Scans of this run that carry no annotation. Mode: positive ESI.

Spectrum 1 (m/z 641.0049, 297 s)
No.	m/z (Th)	Intensity
1	248.9789	64
2	270.8956	49
3	351.9375	49
4	540.0000	78
5	572.4857	52
6	582.0399	67
7	602.0261	999
8	603.0367	154
9	622.0261	62
10	638.0033	49

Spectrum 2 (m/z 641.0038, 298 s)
No.	m/z (Th)	Intensity
1	477.9928	64
2	518.0046	66
3	538.0236	50
4	562.0293	52
5	601.9669	76
6	602.0240	999
7	603.0088	78
8	603.0422	90
9	619.9573	93
10	637.9817	100

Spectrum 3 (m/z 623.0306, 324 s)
No.	m/z (Th)	Intensity
1	331.9541	151
2	393.9709	223
3	413.9760	168
4	415.9719	137
5	455.9865	200
6	475.9943	249
7	477.9894	397
8	540.0070	999
9	558.0179	352
10	623.0330	928

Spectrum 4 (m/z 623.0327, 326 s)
No.	m/z (Th)	Intensity
1	331.9552	134
2	393.9705	235
3	413.9765	137
4	455.9883	189
5	475.9936	233
6	477.9897	435
7	540.0068	999
8	541.0091	131
9	558.0176	383
10	623.0325	925

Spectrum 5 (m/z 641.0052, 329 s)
No.	m/z (Th)	Intensity
1	118.9915	73
2	214.0397	60
3	217.0123	60
4	285.1866	65
5	320.8931	64
6	478.7588	71
7	540.0245	115
8	602.0225	999
9	603.0218	156
10	641.0067	126

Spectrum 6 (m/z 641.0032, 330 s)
No.	m/z (Th)	Intensity
1	123.0466	88
2	131.9755	88
3	181.0884	104
4	478.0089	95
5	489.4806	87
6	518.0192	104
7	534.1433	88
8	602.0233	999
9	603.0246	200
10	622.0233	96

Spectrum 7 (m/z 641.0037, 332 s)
No.	m/z (Th)	Intensity
1	225.0391	67
2	240.9086	82
3	245.9326	78
4	246.0305	86
5	310.9117	79
6	437.2100	71
7	501.0363	76
8	602.0235	999
9	603.0219	133
10	641.0071	198

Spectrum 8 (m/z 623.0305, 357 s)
No.	m/z (Th)	Intensity
1	331.9531	142
2	393.9699	255
3	413.9772	178
4	415.9709	179
5	455.9867	204
6	475.9949	260
7	477.9891	418
8	540.0060	999
9	558.0170	382
10	623.0320	969

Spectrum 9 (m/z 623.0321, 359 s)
No.	m/z (Th)	Intensity
1	393.9699	236
2	413.9754	146
3	415.9719	137
4	455.9850	196
5	475.9943	229
6	477.9878	417
7	540.0042	999
8	541.0063	151
9	558.0150	373
10	623.0299	844

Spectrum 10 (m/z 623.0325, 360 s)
No.	m/z (Th)	Intensity
1	331.9524	121
2	393.9701	234
3	413.9759	139
4	415.9729	140
5	455.9865	201
6	475.9919	196
7	477.9883	417
8	540.0052	999
9	558.0161	341
10	623.0316	919

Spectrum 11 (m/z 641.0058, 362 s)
No.	m/z (Th)	Intensity
1	180.8704	214
2	211.0160	230
3	343.1708	195
4	540.3912	172
5	582.0080	201
6	593.3334	172
7	602.0195	999
8	603.0247	306
9	603.0632	204
10	641.0134	217

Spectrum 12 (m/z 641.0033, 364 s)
No.	m/z (Th)	Intensity
1	107.9708	156
2	195.1121	124
3	317.1812	121
4	329.0476	128
5	340.8893	142
6	445.2430	133
7	583.2659	131
8	602.0208	999
9	603.0189	222
10	641.0063	158

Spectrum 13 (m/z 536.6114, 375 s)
No.	m/z (Th)	Intensity
1	233.0915	68
2	284.3226	91
3	301.1835	65
4	430.8669	60
5	449.2779	55
6	536.6102	999

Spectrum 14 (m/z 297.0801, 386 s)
No.	m/z (Th)	Intensity
1	159.0735	242
2	193.1904	160
3	212.0346	149
4	225.0465	376
5	227.0332	200
6	265.0254	266
7	266.9966	376
8	281.0566	538
9	283.0287	999
10	284.0258	354

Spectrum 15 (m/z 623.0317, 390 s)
No.	m/z (Th)	Intensity
1	331.9524	127
2	393.9692	249
3	413.9750	179
4	415.9733	161
5	455.9855	211
6	475.9943	240
7	477.9891	391
8	540.0069	999
9	558.0167	340
10	623.0323	839

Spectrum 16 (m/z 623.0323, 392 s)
No.	m/z (Th)	Intensity
1	331.9539	125
2	393.9721	205
3	413.9794	145
4	415.9747	150
5	455.9900	224
6	475.9951	245
7	477.9913	376
8	540.0100	999
9	558.0197	334
10	623.0360	922

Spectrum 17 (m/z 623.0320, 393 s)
No.	m/z (Th)	Intensity
1	331.9535	150
2	393.9696	252
3	413.9769	156
4	415.9733	153
5	455.9864	198
6	475.9929	237
7	477.9890	443
8	540.0064	999
9	558.0173	391
10	623.0321	982

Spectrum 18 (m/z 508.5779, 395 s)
No.	m/z (Th)	Intensity
1	164.9304	61
2	209.0602	53
3	256.3048	55
4	394.0849	77
5	508.5789	999

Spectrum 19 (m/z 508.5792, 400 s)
No.	m/z (Th)	Intensity
1	194.8380	48
2	213.0638	52
3	223.1104	47
4	285.0955	47
5	323.2911	54
6	371.7935	55
7	418.7963	48
8	478.1196	47
9	481.8236	59
10	508.5787	999

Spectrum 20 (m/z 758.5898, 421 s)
No.	m/z (Th)	Intensity
1	109.0964	53
2	184.0719	999
3	185.0808	49
4	293.2043	43
5	350.2796	50
6	499.3747	75
7	575.4948	110
8	577.5084	54
9	671.5218	127
10	758.5887	66

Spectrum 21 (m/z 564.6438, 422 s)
No.	m/z (Th)	Intensity
1	109.0663	37
2	123.1178	46
3	140.0698	36
4	161.0201	56
5	206.9986	37
6	234.0732	34
7	285.3218	34
8	300.2807	38
9	312.3267	44
10	564.6399	999

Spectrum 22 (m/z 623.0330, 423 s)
No.	m/z (Th)	Intensity
1	331.9536	150
2	393.9706	229
3	413.9776	152
4	415.9722	141
5	455.9875	210
6	475.9962	199
7	477.9914	396
8	540.0076	999
9	558.0191	306
10	623.0355	903

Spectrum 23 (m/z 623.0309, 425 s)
No.	m/z (Th)	Intensity
1	393.9697	210
2	413.9778	129
3	415.9721	133
4	455.9881	202
5	475.9940	228
6	477.9897	371
7	540.0068	999
8	541.0092	122
9	558.0178	352
10	623.0330	865

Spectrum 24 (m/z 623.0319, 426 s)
No.	m/z (Th)	Intensity
1	331.9527	136
2	393.9697	230
3	413.9756	158
4	415.9734	140
5	455.9869	256
6	475.9919	233
7	477.9889	418
8	540.0059	999
9	558.0163	389
10	623.0314	893

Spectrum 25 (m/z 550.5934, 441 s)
No.	m/z (Th)	Intensity
1	226.9501	54
2	267.2702	260
3	272.1075	55
4	296.3244	191
5	300.3301	69
6	468.9253	61
7	473.2103	70
8	534.6004	130
9	535.6118	55
10	550.5936	999

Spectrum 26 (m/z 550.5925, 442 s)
No.	m/z (Th)	Intensity
1	180.0666	58
2	267.1735	52
3	267.2674	67
4	282.3120	55
5	284.3265	160
6	296.3352	112
7	297.3088	52
8	298.3120	61
9	425.8259	49
10	550.5902	999

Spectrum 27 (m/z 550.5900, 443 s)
No.	m/z (Th)	Intensity
1	254.2689	72
2	267.2656	203
3	268.2715	71
4	296.3275	261
5	298.3088	63
6	337.1659	64
7	495.3127	75
8	534.5927	64
9	548.5954	143
10	550.5886	999

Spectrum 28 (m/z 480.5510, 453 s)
No.	m/z (Th)	Intensity
1	136.1160	33
2	141.1143	34
3	228.2601	33
4	240.2253	31
5	256.3071	109
6	263.1397	25
7	285.0280	29
8	381.1440	29
9	425.8321	24
10	480.5486	999

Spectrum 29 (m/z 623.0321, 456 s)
No.	m/z (Th)	Intensity
1	393.9702	239
2	413.9764	175
3	415.9730	156
4	455.9878	228
5	475.9924	261
6	477.9896	418
7	540.0063	999
8	541.0098	137
9	558.0173	344
10	623.0336	935

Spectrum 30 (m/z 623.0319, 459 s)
No.	m/z (Th)	Intensity
1	331.9517	135
2	393.9680	258
3	413.9739	153
4	415.9706	179
5	455.9861	200
6	475.9913	253
7	477.9865	438
8	540.0050	999
9	558.0146	365
10	623.0310	906

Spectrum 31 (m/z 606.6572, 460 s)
No.	m/z (Th)	Intensity
1	161.1007	58
2	195.1195	58
3	237.0387	56
4	267.2680	74
5	324.3453	68
6	355.3766	62
7	470.3456	76
8	536.2462	64
9	590.6520	73
10	606.6558	999

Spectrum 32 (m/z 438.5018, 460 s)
No.	m/z (Th)	Intensity
1	196.0768	66
2	202.0992	68
3	209.0419	53
4	283.1522	70
5	321.1275	53
6	390.2827	54
7	438.4985	999

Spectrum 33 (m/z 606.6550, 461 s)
No.	m/z (Th)	Intensity
1	135.1219	65
2	157.0800	65
3	181.1265	65
4	184.0826	68
5	213.1775	65
6	296.3303	63
7	301.2049	82
8	352.3957	84
9	604.4420	82
10	606.6537	999

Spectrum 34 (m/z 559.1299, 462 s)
No.	m/z (Th)	Intensity
1	223.0652	51
2	225.0458	60
3	226.0396	26
4	227.0383	48
5	285.0087	27
6	286.0117	28
7	299.0604	38
8	301.0613	39
9	357.0674	54
10	559.1349	999

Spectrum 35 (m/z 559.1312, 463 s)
No.	m/z (Th)	Intensity
1	219.1719	32
2	223.0620	35
3	225.0450	31
4	285.0080	29
5	287.0031	61
6	299.0662	31
7	300.0626	52
8	301.0578	69
9	357.0814	30
10	559.1324	999

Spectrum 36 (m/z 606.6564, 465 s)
No.	m/z (Th)	Intensity
1	123.1206	42
2	225.2151	31
3	267.2655	44
4	284.3359	35
5	285.3351	33
6	343.2032	32
7	590.6188	46
8	603.4210	33
9	604.6393	33
10	606.6526	999

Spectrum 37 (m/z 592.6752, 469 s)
No.	m/z (Th)	Intensity
1	172.9761	11
2	227.1331	10
3	282.3178	18
4	284.3307	11
5	285.3294	15
6	328.3065	12
7	340.3932	12
8	576.6113	19
9	590.6537	63
10	592.6724	999

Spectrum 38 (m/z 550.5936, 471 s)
No.	m/z (Th)	Intensity
1	267.2654	99
2	270.3061	23
3	284.3288	76
4	296.3300	117
5	297.3330	34
6	298.3029	27
7	534.5992	47
8	548.5695	25
9	548.6169	51
10	550.5884	999

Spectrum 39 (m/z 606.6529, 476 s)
No.	m/z (Th)	Intensity
1	97.1020	60
2	123.1141	74
3	200.9506	60
4	267.2695	100
5	300.3299	78
6	323.3237	78
7	345.8565	62
8	354.3645	68
9	604.4313	80
10	606.6537	999

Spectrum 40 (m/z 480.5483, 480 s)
No.	m/z (Th)	Intensity
1	159.0875	13
2	256.3004	33
3	284.3314	33
4	285.3319	18
5	311.0935	12
6	328.3571	25
7	337.2717	17
8	371.7879	13
9	478.5349	29
10	480.5493	999

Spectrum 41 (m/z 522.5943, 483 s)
No.	m/z (Th)	Intensity
1	95.0920	42
2	239.2369	39
3	268.2721	38
4	268.2979	90
5	270.3118	161
6	284.3303	57
7	296.3274	44
8	506.5605	64
9	520.5804	77
10	522.5934	999

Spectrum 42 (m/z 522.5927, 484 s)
No.	m/z (Th)	Intensity
1	239.2376	32
2	256.2978	59
3	267.2775	54
4	268.3028	49
5	270.3118	88
6	296.3290	94
7	322.1945	39
8	405.3379	32
9	520.5684	60
10	522.5914	999

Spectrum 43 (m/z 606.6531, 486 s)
No.	m/z (Th)	Intensity
1	163.1513	27
2	267.2730	41
3	284.3310	60
4	296.3316	106
5	298.3101	36
6	323.3340	54
7	461.2869	28
8	590.6234	59
9	604.6495	70
10	606.6540	999

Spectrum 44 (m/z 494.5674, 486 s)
No.	m/z (Th)	Intensity
1	203.1787	54
2	240.2683	58
3	256.8249	45
4	284.3351	51
5	338.3732	55
6	439.1396	62
7	451.3000	54
8	492.5494	60
9	494.5637	999

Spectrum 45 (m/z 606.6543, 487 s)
No.	m/z (Th)	Intensity
1	158.9654	35
2	267.2644	92
3	282.2884	42
4	284.3432	38
5	323.3228	110
6	324.3260	42
7	357.9508	36
8	591.6284	41
9	604.6941	45
10	606.6522	999

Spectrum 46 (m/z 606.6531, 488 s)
No.	m/z (Th)	Intensity
1	257.1192	33
2	284.3300	35
3	323.3278	36
4	340.3930	45
5	352.3864	55
6	353.3966	35
7	376.2976	32
8	590.6010	40
9	604.6299	34
10	606.6554	999

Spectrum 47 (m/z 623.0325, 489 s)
No.	m/z (Th)	Intensity
1	331.9534	121
2	393.9698	221
3	413.9759	140
4	415.9688	121
5	455.9876	189
6	475.9943	231
7	477.9883	411
8	540.0074	999
9	558.0201	317
10	623.0326	951

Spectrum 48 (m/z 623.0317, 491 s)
No.	m/z (Th)	Intensity
1	393.9681	177
2	413.9763	146
3	415.9733	146
4	455.9877	161
5	475.9929	192
6	477.9894	342
7	540.0063	983
8	541.0087	138
9	558.0173	302
10	623.0324	999

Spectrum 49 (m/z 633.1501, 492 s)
No.	m/z (Th)	Intensity
1	223.0644	50
2	225.0560	46
3	299.0591	41
4	301.0597	50
5	355.0726	49
6	356.0671	52
7	357.0664	110
8	358.0687	39
9	361.0280	48
10	633.1501	999

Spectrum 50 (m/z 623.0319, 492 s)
No.	m/z (Th)	Intensity
1	393.9706	169
2	413.9776	124
3	415.9719	119
4	455.9865	157
5	475.9947	184
6	477.9896	378
7	540.0069	895
8	541.0094	107
9	558.0151	318
10	623.0323	999

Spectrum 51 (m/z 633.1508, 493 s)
No.	m/z (Th)	Intensity
1	223.0610	75
2	225.0582	47
3	287.0118	55
4	299.0588	64
5	300.0595	51
6	301.0565	58
7	355.0704	52
8	356.0707	64
9	357.0652	111
10	633.1503	999

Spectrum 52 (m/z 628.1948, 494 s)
No.	m/z (Th)	Intensity
1	223.0633	732
2	225.0423	450
3	285.0092	643
4	299.0622	754
5	300.0620	249
6	303.0208	217
7	355.0693	999
8	356.0709	390
9	359.0294	407
10	371.0992	203

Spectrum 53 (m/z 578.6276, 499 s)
No.	m/z (Th)	Intensity
1	109.1031	60
2	239.2414	84
3	270.3178	99
4	296.3260	78
5	324.3687	77
6	326.3705	72
7	327.3837	99
8	352.3915	77
9	576.6485	196
10	578.6291	999

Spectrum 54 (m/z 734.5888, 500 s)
No.	m/z (Th)	Intensity
1	164.0114	326
2	184.0728	312
3	236.1496	341
4	456.3633	194
5	472.3643	314
6	474.3766	878
7	498.3745	546
8	575.5007	249
9	597.4832	356
10	734.5925	999

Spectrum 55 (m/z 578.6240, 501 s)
No.	m/z (Th)	Intensity
1	124.1225	50
2	270.3158	64
3	282.2837	89
4	284.3292	68
5	295.3002	70
6	324.3352	63
7	326.3836	60
8	576.6059	62
9	576.6431	128
10	578.6243	999

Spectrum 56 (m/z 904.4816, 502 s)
No.	m/z (Th)	Intensity
1	104.1103	58
2	146.9836	31
3	285.0038	33
4	303.9875	34
5	305.9801	999
6	306.9809	160
7	597.4826	43
8	695.4523	35
9	738.5063	50
10	904.4832	144

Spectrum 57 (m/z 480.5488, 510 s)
No.	m/z (Th)	Intensity
1	172.2027	10
2	180.1447	9
3	228.2706	36
4	256.2936	38
5	284.3347	18
6	328.3562	25
7	329.3637	8
8	437.1996	8
9	478.5307	40
10	480.5494	999

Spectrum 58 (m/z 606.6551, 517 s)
No.	m/z (Th)	Intensity
1	109.1035	30
2	267.2642	84
3	284.3273	27
4	296.2939	24
5	296.3274	31
6	323.3290	43
7	352.3872	42
8	590.6640	26
9	604.6703	28
10	606.6562	999

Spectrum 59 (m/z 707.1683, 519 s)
No.	m/z (Th)	Intensity
1	223.0656	49
2	299.0607	72
3	300.0586	53
4	301.0579	60
5	355.0662	80
6	356.0703	103
7	357.0661	84
8	359.0299	47
9	361.0254	52
10	707.1696	999

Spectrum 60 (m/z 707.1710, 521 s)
No.	m/z (Th)	Intensity
1	223.0625	78
2	225.0463	82
3	299.0630	86
4	301.0545	75
5	355.0645	109
6	356.0658	78
7	357.0564	80
8	361.0307	84
9	563.4974	69
10	707.1678	999

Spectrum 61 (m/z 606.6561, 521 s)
No.	m/z (Th)	Intensity
1	267.2654	36
2	282.3118	16
3	284.3337	18
4	296.3281	106
5	323.3350	28
6	326.3694	23
7	352.3824	22
8	590.6404	19
9	604.6569	33
10	606.6570	999

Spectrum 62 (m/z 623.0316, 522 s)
No.	m/z (Th)	Intensity
1	393.9701	208
2	413.9750	163
3	415.9725	122
4	455.9864	220
5	475.9922	210
6	477.9886	397
7	540.0051	999
8	541.0087	139
9	558.0160	323
10	623.0319	982

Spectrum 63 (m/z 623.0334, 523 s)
No.	m/z (Th)	Intensity
1	331.9529	118
2	393.9709	212
3	413.9767	142
4	415.9748	126
5	455.9883	186
6	475.9930	242
7	477.9900	348
8	540.0050	999
9	558.0165	308
10	623.0292	954

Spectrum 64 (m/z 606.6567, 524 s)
No.	m/z (Th)	Intensity
1	267.2680	44
2	284.3313	28
3	296.3369	50
4	323.3303	86
5	340.3953	22
6	352.3901	33
7	591.6704	18
8	604.6364	37
9	604.6746	56
10	606.6583	999

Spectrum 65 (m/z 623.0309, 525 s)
No.	m/z (Th)	Intensity
1	331.9554	142
2	393.9709	212
3	413.9777	142
4	415.9748	134
5	455.9901	181
6	475.9954	211
7	477.9923	356
8	540.0089	999
9	558.0200	300
10	623.0356	991

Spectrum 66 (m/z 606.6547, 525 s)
No.	m/z (Th)	Intensity
1	267.2725	40
2	270.3087	22
3	284.3349	29
4	296.3315	34
5	323.3277	78
6	352.3896	30
7	590.6565	35
8	604.6425	34
9	604.6691	38
10	606.6542	999

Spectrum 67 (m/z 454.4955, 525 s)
No.	m/z (Th)	Intensity
1	282.3127	60
2	283.3166	32
3	300.3259	999
4	301.3297	280
5	338.3719	32
6	452.5181	616

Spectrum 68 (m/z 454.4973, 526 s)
No.	m/z (Th)	Intensity
1	282.3138	40
2	300.3263	999
3	301.3291	203
4	452.5183	500

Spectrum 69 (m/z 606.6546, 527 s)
No.	m/z (Th)	Intensity
1	267.2701	56
2	268.2731	22
3	282.2796	17
4	282.3165	21
5	296.3288	27
6	323.3283	70
7	352.3847	33
8	590.6562	24
9	604.6285	36
10	606.6575	999

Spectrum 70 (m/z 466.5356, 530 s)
No.	m/z (Th)	Intensity
1	125.0960	44
2	164.0776	41
3	271.2357	36
4	281.2936	41
5	284.3410	41
6	326.3773	42
7	401.2662	43
8	409.4943	42
9	464.5133	117
10	466.5307	999

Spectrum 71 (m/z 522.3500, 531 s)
No.	m/z (Th)	Intensity
1	239.2354	736
2	240.2399	454
3	253.0415	616
4	267.2688	368
5	268.2986	393
6	270.3098	967
7	284.3306	223
8	296.3361	275
9	366.1751	279
10	520.5839	999

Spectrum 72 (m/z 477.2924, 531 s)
No.	m/z (Th)	Intensity
1	147.1185	115
2	253.0426	999
3	254.0450	163
4	271.0554	110
5	309.0664	31
6	309.1046	494
7	310.1065	58
8	365.1658	217

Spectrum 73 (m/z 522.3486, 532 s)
No.	m/z (Th)	Intensity
1	239.2364	781
2	253.0428	425
3	268.3009	962
4	270.3156	777
5	282.3136	410
6	284.8195	348
7	296.3265	407
8	309.1012	470
9	338.3770	462
10	520.5755	999

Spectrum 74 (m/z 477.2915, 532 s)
No.	m/z (Th)	Intensity
1	119.0892	39
2	147.1160	45
3	177.0143	81
4	253.0437	999
5	254.0410	86
6	271.0464	47
7	309.1049	272
8	310.1057	179
9	363.1638	48
10	365.1665	258

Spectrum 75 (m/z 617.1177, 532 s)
No.	m/z (Th)	Intensity
1	223.0623	148
2	225.0438	138
3	226.0430	69
4	299.0613	94
5	300.0607	66
6	301.0570	96
7	355.0656	51
8	356.0671	59
9	540.0126	70
10	617.1174	999

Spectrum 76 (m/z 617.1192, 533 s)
No.	m/z (Th)	Intensity
1	223.0619	95
2	225.0473	121
3	226.0412	113
4	227.0395	114
5	300.0602	100
6	477.9950	138
7	540.0058	175
8	558.0084	85
9	615.5741	98
10	617.1224	999

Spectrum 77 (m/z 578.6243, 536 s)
No.	m/z (Th)	Intensity
1	267.2622	104
2	268.3011	41
3	270.3176	58
4	295.2975	52
5	296.3285	57
6	300.3290	59
7	324.3658	43
8	562.6333	59
9	576.6445	135
10	578.6260	999

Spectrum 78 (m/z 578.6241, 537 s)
No.	m/z (Th)	Intensity
1	239.2377	45
2	270.3121	72
3	284.3444	61
4	295.2995	111
5	324.3630	59
6	326.3770	48
7	562.6199	62
8	576.6105	67
9	576.6495	61
10	578.6229	999

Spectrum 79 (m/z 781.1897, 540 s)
No.	m/z (Th)	Intensity
1	184.0732	204
2	223.0629	45
3	299.0608	73
4	300.0625	41
5	301.0584	42
6	355.0690	102
7	356.0696	88
8	357.0664	85
9	359.0274	41
10	781.1848	999

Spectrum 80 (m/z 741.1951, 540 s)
No.	m/z (Th)	Intensity
1	167.0554	424
2	225.0432	234
3	239.0951	323
4	299.0612	999
5	300.0620	255
6	344.9766	140
7	355.0689	174
8	359.0279	528
9	360.0288	170
10	415.0362	176

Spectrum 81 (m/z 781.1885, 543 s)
No.	m/z (Th)	Intensity
1	184.0733	999
2	207.9993	72
3	299.0638	86
4	355.0691	87
5	356.0709	54
6	357.0667	58
7	359.0281	67
8	360.0255	38
9	361.0259	52
10	781.1863	491

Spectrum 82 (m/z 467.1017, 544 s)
No.	m/z (Th)	Intensity
1	142.1668	17
2	167.0544	28
3	186.0459	15
4	214.2514	21
5	282.3067	15
6	284.3269	17
7	357.4001	20
8	360.0319	15
9	363.0258	15
10	467.0991	999

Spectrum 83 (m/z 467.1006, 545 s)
No.	m/z (Th)	Intensity
1	209.0652	59
2	256.2997	83
3	284.3353	90
4	284.8100	60
5	285.3318	87
6	340.3716	56
7	352.3862	60
8	464.5016	80
9	465.5310	59
10	467.1003	999

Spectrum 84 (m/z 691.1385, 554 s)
No.	m/z (Th)	Intensity
1	223.0624	62
2	225.0424	41
3	225.0577	32
4	299.0634	71
5	300.0622	48
6	301.0583	54
7	355.0710	51
8	356.0689	42
9	357.0696	50
10	691.1377	999

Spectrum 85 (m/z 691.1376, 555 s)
No.	m/z (Th)	Intensity
1	223.0617	66
2	224.0636	63
3	225.0402	82
4	299.0615	78
5	300.0615	50
6	301.0613	49
7	355.0697	31
8	356.0695	56
9	357.0667	64
10	691.1375	999

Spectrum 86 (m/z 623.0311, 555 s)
No.	m/z (Th)	Intensity
1	331.9503	149
2	393.9701	194
3	415.9715	155
4	455.9865	223
5	475.9898	219
6	477.9883	417
7	540.0062	992
8	558.0168	359
9	620.7047	226
10	623.0327	999

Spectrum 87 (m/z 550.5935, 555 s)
No.	m/z (Th)	Intensity
1	267.2682	228
2	268.2713	72
3	284.3329	55
4	296.3310	335
5	297.3320	57
6	534.5931	135
7	535.5999	45
8	548.5728	49
9	548.6144	78
10	550.5950	999

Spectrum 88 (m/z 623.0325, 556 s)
No.	m/z (Th)	Intensity
1	331.9549	131
2	393.9709	174
3	413.9801	120
4	455.9873	234
5	475.9932	215
6	477.9881	349
7	540.0057	950
8	558.0153	346
9	620.7089	199
10	623.0337	999

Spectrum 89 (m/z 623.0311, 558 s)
No.	m/z (Th)	Intensity
1	393.9700	205
2	413.9773	159
3	415.9718	182
4	455.9857	230
5	475.9928	249
6	477.9887	423
7	540.0050	999
8	558.0161	299
9	620.7069	240
10	623.0311	907

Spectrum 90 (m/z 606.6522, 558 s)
No.	m/z (Th)	Intensity
1	167.0589	29
2	267.2646	39
3	284.3298	35
4	296.3326	34
5	299.0606	91
6	323.3235	63
7	338.3769	25
8	590.6183	30
9	604.6612	34
10	606.6545	999

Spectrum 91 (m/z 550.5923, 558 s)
No.	m/z (Th)	Intensity
1	267.2676	388
2	268.2666	37
3	282.3191	35
4	284.3312	73
5	296.3297	295
6	297.3321	47
7	298.3081	41
8	534.5919	44
9	548.6141	64
10	550.5931	999

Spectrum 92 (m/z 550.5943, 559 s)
No.	m/z (Th)	Intensity
1	267.2676	300
2	268.2722	42
3	284.3271	78
4	296.3280	282
5	297.3316	52
6	300.3281	47
7	534.5535	53
8	534.5981	63
9	548.6160	107
10	550.5931	999

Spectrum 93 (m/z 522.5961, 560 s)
No.	m/z (Th)	Intensity
1	239.2372	39
2	267.2728	67
3	268.3004	74
4	270.3050	38
5	282.3093	39
6	284.3282	52
7	296.3290	59
8	328.3553	49
9	520.5773	137
10	522.5935	999

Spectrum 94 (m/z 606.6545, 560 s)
No.	m/z (Th)	Intensity
1	267.2668	33
2	296.3240	17
3	310.3441	19
4	323.3273	59
5	324.3389	20
6	340.3907	21
7	352.3962	27
8	590.6607	33
9	604.6400	29
10	606.6541	999

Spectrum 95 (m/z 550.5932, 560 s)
No.	m/z (Th)	Intensity
1	267.2673	255
2	268.2708	101
3	282.3134	37
4	284.3284	58
5	296.3320	268
6	297.3403	52
7	300.3254	42
8	534.5890	53
9	548.6145	71
10	550.5952	999

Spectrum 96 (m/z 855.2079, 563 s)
No.	m/z (Th)	Intensity
1	299.0612	89
2	355.0690	142
3	356.0702	104
4	357.0674	123
5	358.0678	42
6	359.0273	75
7	360.0267	46
8	361.0257	48
9	373.0954	47
10	855.2072	999

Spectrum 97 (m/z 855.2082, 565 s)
No.	m/z (Th)	Intensity
1	223.0635	51
2	299.0620	81
3	300.0612	51
4	355.0684	155
5	356.0697	129
6	357.0670	123
7	359.0286	74
8	360.0285	58
9	361.0252	50
10	855.2091	999

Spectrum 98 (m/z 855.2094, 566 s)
No.	m/z (Th)	Intensity
1	167.0536	72
2	223.0638	72
3	285.0089	76
4	299.0649	122
5	301.0568	92
6	355.0719	126
7	356.0654	100
8	357.0681	168
9	359.0291	88
10	855.2113	999

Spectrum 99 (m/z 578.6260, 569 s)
No.	m/z (Th)	Intensity
1	267.2702	35
2	270.3185	42
3	295.3003	34
4	296.3306	44
5	300.3241	166
6	324.3543	58
7	326.3787	78
8	352.3933	42
9	576.6482	187
10	578.6220	999

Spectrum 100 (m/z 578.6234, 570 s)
No.	m/z (Th)	Intensity
1	267.2683	30
2	268.3039	31
3	284.3266	30
4	295.3002	33
5	296.3300	32
6	300.3237	116
7	324.3578	70
8	562.6283	40
9	576.6376	142
10	578.6227	999

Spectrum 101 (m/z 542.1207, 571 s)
No.	m/z (Th)	Intensity
1	256.2626	43
2	282.2785	48
3	283.3195	37
4	299.0611	45
5	300.0618	39
6	300.2875	45
7	301.0587	49
8	538.6147	399
9	539.6240	498
10	542.1205	999

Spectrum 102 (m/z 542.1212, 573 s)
No.	m/z (Th)	Intensity
1	167.0556	11
2	299.0642	9
3	300.0636	17
4	300.2877	10
5	301.0568	26
6	302.0601	19
7	346.9700	11
8	538.6216	41
9	539.6199	68
10	542.1205	999

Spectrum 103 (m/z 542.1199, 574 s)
No.	m/z (Th)	Intensity
1	256.2639	33
2	270.2738	40
3	282.2744	62
4	283.2745	33
5	284.2886	36
6	300.2895	48
7	302.0577	40
8	538.6183	247
9	539.6219	377
10	542.1227	999

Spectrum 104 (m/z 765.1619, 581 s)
No.	m/z (Th)	Intensity
1	223.0638	160
2	225.0421	59
3	299.0587	168
4	300.0608	89
5	301.0575	94
6	355.0674	81
7	356.0695	130
8	357.0660	102
9	358.0699	93
10	765.1575	999

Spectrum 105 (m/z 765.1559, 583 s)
No.	m/z (Th)	Intensity
1	223.0644	385
2	225.0456	251
3	299.0642	369
4	301.0604	161
5	355.0705	164
6	356.0760	182
7	361.0299	169
8	373.0825	194
9	498.3764	165
10	765.1566	999

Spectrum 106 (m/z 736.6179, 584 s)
No.	m/z (Th)	Intensity
1	236.1493	196
2	377.3233	121
3	456.3579	122
4	474.3790	852
5	475.3891	390
6	480.3590	106
7	498.3806	247
8	569.3838	138
9	734.6025	105
10	736.6083	999

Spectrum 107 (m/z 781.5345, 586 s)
No.	m/z (Th)	Intensity
1	184.0712	355
2	185.0770	68
3	207.9954	56
4	433.3058	999
5	434.3096	273
6	435.3158	117
7	696.5513	35
8	713.5471	600
9	714.5496	314
10	715.5507	197

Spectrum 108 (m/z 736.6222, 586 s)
No.	m/z (Th)	Intensity
1	236.1502	495
2	377.3234	322
3	378.3274	148
4	474.3800	828
5	475.3866	134
6	476.3836	186
7	480.3654	240
8	498.3794	281
9	734.5942	161
10	736.6111	999

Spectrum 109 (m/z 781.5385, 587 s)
No.	m/z (Th)	Intensity
1	184.0742	317
2	433.3096	999
3	434.3113	472
4	435.3174	67
5	695.5258	55
6	696.5264	56
7	713.5493	984
8	714.5587	360
9	715.5613	214
10	716.5616	68

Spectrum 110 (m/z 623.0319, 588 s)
No.	m/z (Th)	Intensity
1	300.3267	127
2	393.9741	192
3	415.9716	202
4	455.9869	229
5	475.9909	235
6	477.9918	416
7	540.0089	775
8	558.0181	284
9	620.7086	372
10	623.0326	999

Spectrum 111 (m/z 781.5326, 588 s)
No.	m/z (Th)	Intensity
1	125.0064	30
2	157.0975	33
3	184.0738	149
4	433.3095	999
5	434.3129	303
6	451.3236	36
7	695.5291	44
8	713.5494	567
9	714.5574	359
10	715.5508	93

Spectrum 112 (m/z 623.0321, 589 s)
No.	m/z (Th)	Intensity
1	282.2784	243
2	393.9698	189
3	413.9740	149
4	455.9894	150
5	475.9948	279
6	477.9876	445
7	540.0041	999
8	558.0176	300
9	620.7045	462
10	623.0339	905

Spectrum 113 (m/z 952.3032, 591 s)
No.	m/z (Th)	Intensity
1	355.0681	299
2	433.0763	482
3	434.0809	195
4	435.0678	203
5	467.1006	460
6	468.1039	284
7	541.1235	999
8	542.1251	508
9	543.1219	564
10	616.1292	333

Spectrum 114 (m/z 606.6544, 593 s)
No.	m/z (Th)	Intensity
1	267.2669	41
2	268.2681	23
3	285.3347	26
4	296.3252	38
5	323.3279	86
6	340.3966	33
7	354.3699	24
8	590.6682	46
9	604.6336	39
10	606.6542	999

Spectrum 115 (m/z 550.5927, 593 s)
No.	m/z (Th)	Intensity
1	267.2674	317
2	282.3170	42
3	284.3306	97
4	285.3381	41
5	296.3294	273
6	297.3395	36
7	534.5986	49
8	548.5760	46
9	548.6094	61
10	550.5975	999

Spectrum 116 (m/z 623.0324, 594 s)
No.	m/z (Th)	Intensity
1	282.2804	294
2	300.2865	394
3	393.9683	286
4	455.9862	238
5	475.9916	320
6	477.9828	467
7	540.0068	996
8	558.0172	474
9	620.7060	555
10	623.0339	999

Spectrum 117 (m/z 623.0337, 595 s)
No.	m/z (Th)	Intensity
1	282.2805	237
2	300.2881	344
3	300.3272	177
4	393.9697	259
5	455.9912	247
6	477.9889	350
7	540.0060	999
8	558.0151	362
9	620.7065	691
10	623.0322	817

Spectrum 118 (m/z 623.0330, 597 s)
No.	m/z (Th)	Intensity
1	282.2770	222
2	300.2861	293
3	393.9687	337
4	415.9709	200
5	455.9864	186
6	477.9886	399
7	540.0043	999
8	558.0149	386
9	620.7066	965
10	623.0321	898

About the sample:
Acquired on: maXis
Study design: Fungus gardens of the ant Trachymyrmex septentrionalis colonized with the fungal strain JKS1884 were deconstructed into many sub-samples and extracted for metabolomics. The design maps chemistry across fungus garden pieces, with ants, blanks and standards as controls.
Method: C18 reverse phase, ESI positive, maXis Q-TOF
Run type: blank
Project: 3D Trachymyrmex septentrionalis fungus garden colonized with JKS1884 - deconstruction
